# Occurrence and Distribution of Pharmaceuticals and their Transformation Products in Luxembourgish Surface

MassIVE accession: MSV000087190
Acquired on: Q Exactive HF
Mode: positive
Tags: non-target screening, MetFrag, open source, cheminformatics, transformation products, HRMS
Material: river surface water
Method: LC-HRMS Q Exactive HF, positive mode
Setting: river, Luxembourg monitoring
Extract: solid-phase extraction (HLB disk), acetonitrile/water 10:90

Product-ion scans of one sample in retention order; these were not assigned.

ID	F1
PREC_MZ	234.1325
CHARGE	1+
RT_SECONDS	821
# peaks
[52.9195, 5]
[102.1322, 5]
[126.0524, 13]
[130.9771, 100]
[148.9879, 8]
[173.0807, 8]
[182.9852, 6]
[194.8517, 6]
[206.1279, 8]
[217.1066, 18]
$$$$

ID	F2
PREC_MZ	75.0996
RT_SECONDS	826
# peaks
[58.0288, 16]
[75.0996, 100]
$$$$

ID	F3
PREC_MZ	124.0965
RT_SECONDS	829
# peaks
[56.0495, 95]
[59.9302, 40]
[59.9404, 34]
[73.8775, 34]
[81.0699, 32]
[82.0651, 32]
[96.0805, 60]
[104.0706, 46]
[106.0746, 100]
[109.9666, 82]
$$$$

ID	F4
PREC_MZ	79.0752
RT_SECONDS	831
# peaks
[61.0107, 36]
[62.0185, 8]
[63.9977, 100]
$$$$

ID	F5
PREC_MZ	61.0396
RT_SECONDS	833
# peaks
[56.9293, 1]
[61.0397, 100]
$$$$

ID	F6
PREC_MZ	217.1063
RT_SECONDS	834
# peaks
[89.0595, 7]
[101.0596, 5]
[102.0548, 7]
[111.0438, 22]
[129.0543, 10]
[155.0699, 56]
[173.0804, 44]
[189.0862, 10]
[199.0960, 6]
[217.1050, 100]
$$$$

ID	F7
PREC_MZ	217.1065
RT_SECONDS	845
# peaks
[89.0596, 6]
[101.0596, 3]
[102.0548, 6]
[111.0439, 17]
[129.0543, 9]
[155.0699, 50]
[173.0804, 34]
[189.0863, 8]
[199.0959, 4]
[217.1049, 100]
$$$$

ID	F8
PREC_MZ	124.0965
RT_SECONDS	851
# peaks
[56.0496, 82]
[59.9303, 50]
[82.0730, 33]
[85.8945, 32]
[96.0445, 34]
[96.0808, 49]
[104.0704, 42]
[106.0746, 100]
[109.9668, 49]
[115.1071, 28]
$$$$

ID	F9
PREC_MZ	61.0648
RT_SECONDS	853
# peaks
[51.0030, 1]
[61.0648, 100]
$$$$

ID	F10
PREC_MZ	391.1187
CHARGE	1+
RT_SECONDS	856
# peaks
[71.0853, 4]
[149.0230, 26]
[196.0633, 100]
$$$$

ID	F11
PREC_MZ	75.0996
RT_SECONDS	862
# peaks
[57.0528, 1]
[58.0288, 14]
[58.0733, 1]
[65.0217, 1]
[75.0997, 100]
$$$$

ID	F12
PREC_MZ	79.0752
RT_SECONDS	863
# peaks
[61.0107, 35]
[62.0185, 8]
[63.9977, 100]
$$$$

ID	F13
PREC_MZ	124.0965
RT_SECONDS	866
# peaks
[56.0495, 89]
[59.9302, 47]
[72.0576, 29]
[81.0697, 46]
[82.0729, 74]
[96.0806, 57]
[104.0703, 56]
[106.0746, 100]
[107.0855, 32]
[109.9667, 49]
$$$$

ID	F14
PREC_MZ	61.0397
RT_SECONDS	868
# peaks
[61.0107, 1]
[61.0397, 58]
[61.0478, 30]
[61.0648, 100]
[61.0842, 30]
$$$$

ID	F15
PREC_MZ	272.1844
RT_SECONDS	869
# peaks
[105.0333, 7]
[240.0269, 100]
$$$$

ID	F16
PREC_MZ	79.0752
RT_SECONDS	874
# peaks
[61.0107, 35]
[62.0185, 8]
[63.9977, 100]
$$$$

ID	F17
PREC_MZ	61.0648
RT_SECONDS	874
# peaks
[61.0106, 1]
[61.0397, 53]
[61.0477, 31]
[61.0648, 100]
[61.0841, 29]
$$$$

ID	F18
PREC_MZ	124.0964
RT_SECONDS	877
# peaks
[56.0496, 54]
[59.9302, 71]
[81.0698, 30]
[82.0730, 36]
[92.0496, 30]
[96.0805, 43]
[104.0703, 52]
[106.0746, 100]
[109.9668, 82]
[121.8888, 31]
$$$$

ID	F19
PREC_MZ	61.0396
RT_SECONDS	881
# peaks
[61.0106, 2]
[61.0397, 49]
[61.0477, 29]
[61.0648, 100]
[61.0841, 29]
$$$$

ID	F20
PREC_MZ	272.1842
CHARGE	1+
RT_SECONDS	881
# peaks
[122.0679, 4]
[131.1184, 4]
[240.0269, 100]
$$$$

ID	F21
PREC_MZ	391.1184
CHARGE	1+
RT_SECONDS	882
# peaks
[71.0854, 4]
[140.1068, 9]
[149.0230, 26]
[196.0633, 100]
$$$$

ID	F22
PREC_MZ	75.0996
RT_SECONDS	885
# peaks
[57.0335, 1]
[58.0288, 15]
[75.0996, 100]
$$$$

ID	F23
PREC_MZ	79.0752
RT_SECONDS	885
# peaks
[61.0106, 37]
[62.0185, 8]
[63.9977, 100]
$$$$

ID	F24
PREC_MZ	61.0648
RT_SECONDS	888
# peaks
[61.0107, 1]
[61.0397, 55]
[61.0478, 31]
[61.0648, 100]
[61.0841, 27]
$$$$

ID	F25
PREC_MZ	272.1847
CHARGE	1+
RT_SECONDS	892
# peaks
[86.0172, 4]
[107.0491, 6]
[134.0593, 7]
[166.0859, 4]
[240.0270, 100]
$$$$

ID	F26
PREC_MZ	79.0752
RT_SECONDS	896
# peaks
[61.0107, 37]
[62.0185, 8]
[63.9977, 100]
$$$$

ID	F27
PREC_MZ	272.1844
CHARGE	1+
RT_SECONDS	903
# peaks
[60.0808, 7]
[83.0852, 5]
[167.0850, 10]
[211.0624, 5]
[240.0269, 100]
[254.1168, 4]
$$$$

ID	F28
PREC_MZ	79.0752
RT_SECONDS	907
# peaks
[61.0106, 36]
[62.0184, 8]
[63.9977, 100]
$$$$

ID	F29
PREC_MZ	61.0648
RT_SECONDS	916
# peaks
[53.9215, 1]
[54.9811, 1]
[61.0648, 100]
$$$$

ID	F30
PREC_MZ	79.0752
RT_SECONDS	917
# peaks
[61.0107, 36]
[62.0185, 8]
[63.9977, 100]
$$$$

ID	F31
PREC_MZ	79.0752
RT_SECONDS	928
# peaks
[61.0107, 35]
[62.0185, 8]
[63.9977, 100]
$$$$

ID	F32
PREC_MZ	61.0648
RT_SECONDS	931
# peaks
[61.0107, 1]
[61.0397, 40]
[61.0477, 21]
[61.0648, 100]
[61.0841, 20]
$$$$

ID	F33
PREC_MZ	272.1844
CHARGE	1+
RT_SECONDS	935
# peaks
[240.0269, 100]
$$$$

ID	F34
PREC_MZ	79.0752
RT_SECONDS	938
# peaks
[61.0106, 33]
[62.0184, 8]
[63.9977, 100]
$$$$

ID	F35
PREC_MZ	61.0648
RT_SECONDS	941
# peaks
[61.0107, 1]
[61.0397, 38]
[61.0478, 18]
[61.0648, 100]
[61.0841, 19]
$$$$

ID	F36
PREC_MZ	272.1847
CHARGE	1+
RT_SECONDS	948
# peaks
[116.0705, 7]
[240.0271, 100]
$$$$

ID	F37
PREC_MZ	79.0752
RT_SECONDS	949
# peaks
[61.0107, 34]
[62.0185, 7]
[63.9977, 100]
$$$$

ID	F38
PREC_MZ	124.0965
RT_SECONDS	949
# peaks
[56.0496, 32]
[59.9304, 75]
[59.9405, 28]
[82.0730, 45]
[89.9094, 25]
[104.0704, 47]
[106.0746, 100]
[109.9669, 78]
$$$$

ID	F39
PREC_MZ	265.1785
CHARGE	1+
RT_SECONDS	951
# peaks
[135.0801, 28]
[177.0908, 30]
[187.1476, 48]
[203.1428, 34]
[205.1583, 80]
[219.1377, 24]
[229.1578, 36]
[247.1322, 23]
[247.1686, 100]
[265.1771, 85]
$$$$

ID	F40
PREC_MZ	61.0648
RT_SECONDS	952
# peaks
[61.0107, 1]
[61.0397, 42]
[61.0478, 20]
[61.0648, 100]
[61.0841, 16]
$$$$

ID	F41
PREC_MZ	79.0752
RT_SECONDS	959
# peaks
[61.0106, 35]
[62.0184, 7]
[63.9977, 100]
$$$$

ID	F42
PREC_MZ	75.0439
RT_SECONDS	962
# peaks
[58.0288, 40]
[75.0439, 100]
$$$$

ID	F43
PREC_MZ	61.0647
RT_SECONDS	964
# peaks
[61.0108, 1]
[61.0397, 41]
[61.0477, 17]
[61.0648, 100]
[61.0841, 16]
$$$$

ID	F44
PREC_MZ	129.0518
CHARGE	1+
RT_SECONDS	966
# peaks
[59.0492, 38]
[69.0697, 96]
[83.0853, 48]
[86.0963, 98]
[101.0595, 41]
[112.0754, 100]
[129.0520, 51]
$$$$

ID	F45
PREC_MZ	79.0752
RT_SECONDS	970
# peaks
[61.0107, 36]
[62.0185, 9]
[63.9977, 100]
$$$$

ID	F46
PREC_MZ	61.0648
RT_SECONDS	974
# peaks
[61.0107, 1]
[61.0397, 40]
[61.0478, 15]
[61.0648, 100]
[61.0841, 13]
$$$$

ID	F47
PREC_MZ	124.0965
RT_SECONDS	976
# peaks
[51.9901, 31]
[56.0495, 70]
[59.9302, 100]
[76.9361, 31]
[82.0730, 44]
[96.0443, 48]
[104.0704, 56]
[106.0746, 80]
[109.9669, 92]
$$$$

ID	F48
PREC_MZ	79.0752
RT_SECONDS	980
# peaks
[61.0107, 37]
[62.0185, 9]
[63.9977, 100]
$$$$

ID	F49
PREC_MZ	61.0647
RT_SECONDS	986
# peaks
[61.0397, 36]
[61.0477, 13]
[61.0648, 100]
[61.0841, 14]
$$$$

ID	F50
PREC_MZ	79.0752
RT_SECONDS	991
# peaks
[61.0107, 36]
[62.0185, 8]
[63.9977, 100]
$$$$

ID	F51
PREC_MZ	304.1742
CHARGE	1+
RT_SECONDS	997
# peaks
[113.0594, 100]
[125.0854, 5]
[152.8566, 4]
[175.0285, 5]
[208.9167, 12]
[243.9317, 5]
[258.1564, 78]
[258.1929, 6]
[286.1500, 20]
[286.1886, 5]
$$$$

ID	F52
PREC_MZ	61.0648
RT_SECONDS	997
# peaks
[61.0107, 1]
[61.0397, 33]
[61.0648, 100]
[61.0870, 1]
$$$$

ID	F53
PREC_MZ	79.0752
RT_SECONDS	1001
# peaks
[61.0107, 37]
[62.0185, 7]
[63.9977, 100]
$$$$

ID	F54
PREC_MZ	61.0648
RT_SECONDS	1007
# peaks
[61.0107, 1]
[61.0397, 34]
[61.0648, 100]
[61.0841, 13]
$$$$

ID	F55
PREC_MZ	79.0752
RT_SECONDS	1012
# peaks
[61.0107, 35]
[62.0185, 8]
[63.9977, 100]
$$$$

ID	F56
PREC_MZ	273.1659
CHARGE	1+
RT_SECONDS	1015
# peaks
[213.1267, 2]
[227.1422, 3]
[227.1790, 2]
[255.1372, 43]
[255.1725, 3]
[273.1660, 100]
$$$$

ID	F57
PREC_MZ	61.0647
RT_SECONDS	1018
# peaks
[61.0397, 33]
[61.0648, 100]
[61.0870, 1]
$$$$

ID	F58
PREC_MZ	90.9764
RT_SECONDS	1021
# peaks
[65.0384, 61]
[71.0650, 10]
[73.0778, 15]
[73.0839, 100]
[77.0401, 12]
$$$$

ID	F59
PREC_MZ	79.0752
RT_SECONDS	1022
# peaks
[61.0107, 35]
[62.0185, 8]
[63.9977, 100]
$$$$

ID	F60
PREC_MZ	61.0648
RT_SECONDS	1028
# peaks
[61.0107, 1]
[61.0397, 29]
[61.0648, 100]
$$$$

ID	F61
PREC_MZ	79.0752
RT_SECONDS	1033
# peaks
[61.0107, 37]
[62.0185, 7]
[62.9899, 4]
[63.9977, 100]
$$$$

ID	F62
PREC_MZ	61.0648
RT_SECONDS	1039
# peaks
[61.0397, 30]
[61.0648, 100]
[61.0869, 1]
$$$$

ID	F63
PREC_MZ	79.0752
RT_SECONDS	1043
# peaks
[61.0107, 32]
[62.0185, 8]
[63.9977, 100]
$$$$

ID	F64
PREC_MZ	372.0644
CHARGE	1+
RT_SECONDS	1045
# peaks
[91.0573, 11]
[98.9840, 22]
[149.0231, 55]
[166.1222, 18]
[174.9916, 15]
[207.0285, 100]
[210.7625, 10]
[239.0554, 7]
[296.1274, 22]
[328.1563, 8]
$$$$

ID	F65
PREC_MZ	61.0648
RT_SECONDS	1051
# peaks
[61.0397, 27]
[61.0648, 100]
[61.0869, 1]
$$$$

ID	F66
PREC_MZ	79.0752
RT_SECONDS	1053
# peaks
[61.0107, 36]
[62.0185, 7]
[63.9977, 100]
$$$$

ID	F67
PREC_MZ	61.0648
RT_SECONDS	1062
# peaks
[61.0397, 24]
[61.0648, 100]
[61.0869, 1]
$$$$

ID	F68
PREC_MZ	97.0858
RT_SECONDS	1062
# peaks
[55.0179, 56]
[55.0543, 84]
[62.9107, 25]
[69.0332, 31]
[69.0445, 100]
[69.0697, 59]
[75.9017, 27]
[79.0539, 70]
[91.1106, 29]
$$$$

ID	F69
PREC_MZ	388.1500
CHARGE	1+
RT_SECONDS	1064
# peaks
[51.8941, 5]
[137.0569, 35]
[167.0851, 38]
[192.8480, 6]
[240.0267, 16]
[261.2129, 5]
[274.0827, 20]
[320.3411, 5]
[357.6678, 6]
[388.1504, 100]
$$$$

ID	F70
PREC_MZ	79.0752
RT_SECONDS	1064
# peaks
[61.0106, 32]
[62.0185, 9]
[63.9977, 100]
$$$$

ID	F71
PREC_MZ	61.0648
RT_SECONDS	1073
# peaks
[61.0397, 24]
[61.0648, 100]
[61.0870, 1]
$$$$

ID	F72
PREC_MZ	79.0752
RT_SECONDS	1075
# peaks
[61.0106, 35]
[62.0185, 7]
[63.9977, 100]
$$$$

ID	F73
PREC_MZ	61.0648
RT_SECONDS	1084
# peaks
[61.0397, 25]
[61.0648, 100]
[61.0869, 1]
$$$$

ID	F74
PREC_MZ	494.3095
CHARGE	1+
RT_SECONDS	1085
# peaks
[74.0962, 8]
[88.0755, 4]
[177.0905, 5]
[251.1785, 100]
[264.1211, 5]
[311.1996, 46]
[329.2091, 7]
$$$$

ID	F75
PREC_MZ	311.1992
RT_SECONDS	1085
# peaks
[142.9382, 100]
[163.0748, 4]
[251.1785, 18]
[311.1992, 8]
$$$$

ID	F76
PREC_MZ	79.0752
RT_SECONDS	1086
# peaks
[61.0106, 35]
[62.0185, 8]
[63.9977, 100]
$$$$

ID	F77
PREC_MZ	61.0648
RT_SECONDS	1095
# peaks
[61.0396, 23]
[61.0648, 100]
[61.0869, 1]
$$$$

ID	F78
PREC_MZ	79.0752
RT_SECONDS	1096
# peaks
[61.0106, 36]
[62.0185, 9]
[63.9977, 100]
$$$$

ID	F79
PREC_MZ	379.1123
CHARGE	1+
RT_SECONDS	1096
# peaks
[142.9382, 36]
[311.1252, 100]
$$$$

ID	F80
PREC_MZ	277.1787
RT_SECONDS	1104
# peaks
[57.0699, 51]
[161.0957, 43]
[163.0749, 23]
[165.0543, 17]
[175.1114, 18]
[203.1062, 36]
[219.1372, 30]
[221.1165, 53]
[259.1678, 16]
[277.1772, 100]
$$$$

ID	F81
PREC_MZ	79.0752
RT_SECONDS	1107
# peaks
[61.0106, 35]
[62.0184, 7]
[63.9977, 100]
$$$$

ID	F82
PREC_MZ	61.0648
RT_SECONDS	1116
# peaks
[61.0397, 22]
[61.0648, 100]
[61.0869, 1]
$$$$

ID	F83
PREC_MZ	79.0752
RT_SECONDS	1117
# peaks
[61.0107, 37]
[62.0185, 8]
[63.9977, 100]
$$$$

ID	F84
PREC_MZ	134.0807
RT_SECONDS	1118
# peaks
[51.9532, 4]
[56.0495, 11]
[57.0336, 16]
[72.0807, 6]
[79.0539, 4]
[86.0599, 17]
[104.0702, 12]
[107.1299, 4]
[116.0703, 20]
[134.0806, 100]
$$$$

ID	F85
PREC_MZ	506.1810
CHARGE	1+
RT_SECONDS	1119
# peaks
[218.0451, 100]
[240.0270, 69]
[311.1254, 12]
$$$$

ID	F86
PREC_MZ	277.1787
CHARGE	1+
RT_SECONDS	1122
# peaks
[57.0700, 9]
[109.0646, 8]
[121.0281, 8]
[165.0542, 14]
[189.1271, 13]
[221.1164, 43]
[231.1737, 8]
[259.1687, 14]
[259.2046, 7]
[277.1774, 100]
$$$$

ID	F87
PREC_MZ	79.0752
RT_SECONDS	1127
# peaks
[61.0106, 36]
[62.0185, 6]
[63.9977, 100]
$$$$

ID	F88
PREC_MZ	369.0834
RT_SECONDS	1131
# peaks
[80.9477, 61]
[142.9382, 32]
[297.0417, 5]
[311.1252, 100]
[313.0727, 4]
[323.2358, 4]
[351.2304, 6]
[355.1203, 5]
$$$$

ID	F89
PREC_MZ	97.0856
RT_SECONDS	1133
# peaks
[55.0179, 88]
[55.0543, 88]
[69.0446, 100]
[69.0698, 72]
[70.9706, 40]
[70.9919, 46]
[73.9131, 42]
[73.9690, 43]
[79.0541, 87]
$$$$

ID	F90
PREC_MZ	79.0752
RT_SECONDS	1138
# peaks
[61.0107, 35]
[62.0185, 9]
[63.9977, 100]
$$$$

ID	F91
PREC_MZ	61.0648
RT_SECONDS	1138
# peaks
[61.0397, 18]
[61.0648, 100]
[61.0869, 1]
$$$$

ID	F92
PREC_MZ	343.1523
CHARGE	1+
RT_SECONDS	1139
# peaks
[105.0333, 10]
[142.9382, 100]
[163.0750, 16]
[240.2315, 74]
[311.1253, 100]
$$$$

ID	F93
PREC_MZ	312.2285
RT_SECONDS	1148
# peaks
[98.9839, 12]
[142.9382, 100]
[143.9377, 5]
[155.0466, 5]
$$$$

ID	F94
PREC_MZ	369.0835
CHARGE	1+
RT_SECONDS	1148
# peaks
[80.9477, 60]
[142.9382, 27]
[311.1253, 100]
[351.2314, 5]
$$$$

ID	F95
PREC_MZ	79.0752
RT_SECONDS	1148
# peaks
[61.0107, 33]
[62.0184, 7]
[63.9977, 100]
$$$$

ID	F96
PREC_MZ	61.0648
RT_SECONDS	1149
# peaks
[61.0396, 18]
[61.0648, 100]
[61.0841, 13]
$$$$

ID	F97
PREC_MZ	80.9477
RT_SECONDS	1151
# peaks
[53.0386, 15]
[63.0065, 16]
[65.9935, 44]
[79.0540, 100]
[80.9477, 78]
$$$$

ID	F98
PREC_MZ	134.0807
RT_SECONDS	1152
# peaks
[55.0308, 4]
[56.0495, 7]
[57.0335, 12]
[83.9853, 4]
[84.0442, 6]
[86.0599, 16]
[104.0704, 10]
[116.0704, 23]
[121.9726, 5]
[134.0806, 100]
$$$$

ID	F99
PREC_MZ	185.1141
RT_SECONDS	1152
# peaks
[69.0698, 5]
[88.9524, 6]
[101.0595, 7]
[129.0181, 11]
[129.0696, 5]
[139.0415, 8]
[143.0854, 7]
[157.1007, 12]
[167.1064, 6]
[185.1145, 100]
$$$$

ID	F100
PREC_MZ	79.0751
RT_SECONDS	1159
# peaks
[61.0107, 36]
[62.0184, 7]
[63.9977, 100]
$$$$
